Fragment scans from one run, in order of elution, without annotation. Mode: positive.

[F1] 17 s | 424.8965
• [90.977,100.0]
• [220.935,58.4]
• [288.922,26.5]

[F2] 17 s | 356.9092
• [90.977,100.0]
• [220.935,63.5]
• [288.922,18.5]

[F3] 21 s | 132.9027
• [132.903,100.0]
• [104.908,58.0]
• [119.895,8.6]

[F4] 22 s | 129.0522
• [106.004,100.0]
• [101.025,91.3]
• [119.036,38.4]
• [56.965,28.9]
• [124.015,26.5]
• [87.993,26.2]
• [105.003,18.6]
• [83.014,14.6]
• [55.935,12.9]
• [111.010,10.0]
• [100.024,9.9]
• [69.983,8.2]
• [129.052,8.2]
• [86.993,6.0]

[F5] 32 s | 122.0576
• [97.008,100.0]
• [122.060,85.3]
• [99.003,16.9]
• [78.997,16.2]
• [80.050,14.7]
• [116.966,14.6]
• [104.009,11.6]
• [120.024,5.2]

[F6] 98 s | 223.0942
• [223.094,100.0]
• [58.927,4.6]

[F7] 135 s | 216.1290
• [216.130,100.0]
• [157.026,12.2]
• [98.325,3.8]
• [63.169,3.5]
• [174.372,3.4]
• [69.136,3.4]
• [171.241,3.3]
• [117.366,3.2]
• [59.581,2.8]
• [61.765,2.6]

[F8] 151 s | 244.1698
• [244.170,100.0]
• [212.071,22.1]
• [226.086,5.1]
• [174.872,2.1]
• [74.901,1.7]
• [121.961,1.6]
• [65.075,1.5]
• [70.891,1.5]

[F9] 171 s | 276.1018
• [276.102,100.0]
• [230.155,1.7]
• [179.951,1.6]
• [191.122,1.4]

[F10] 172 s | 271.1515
• [271.153,100.0]
• [249.117,72.1]
• [227.105,20.0]
• [183.078,16.5]
• [205.091,15.2]
• [161.065,13.9]
• [233.070,9.3]
• [89.060,7.8]
• [174.073,7.7]
• [207.055,7.5]
• [189.044,6.0]
• [163.028,5.7]
• [196.086,4.7]
• [251.081,4.7]

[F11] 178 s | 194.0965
• [194.096,100.0]
• [135.044,17.9]
• [58.066,5.6]

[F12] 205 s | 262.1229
• [262.122,100.0]
• [244.170,19.5]
• [216.175,5.4]
• [202.159,2.3]
• [247.099,1.3]
• [244.133,1.1]
• [254.995,0.7]
• [187.131,0.7]
• [92.879,0.6]
• [66.024,0.6]
• [63.921,0.6]
• [85.119,0.5]

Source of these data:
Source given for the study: environmental samples
Instrument: Q Exactive
Preparation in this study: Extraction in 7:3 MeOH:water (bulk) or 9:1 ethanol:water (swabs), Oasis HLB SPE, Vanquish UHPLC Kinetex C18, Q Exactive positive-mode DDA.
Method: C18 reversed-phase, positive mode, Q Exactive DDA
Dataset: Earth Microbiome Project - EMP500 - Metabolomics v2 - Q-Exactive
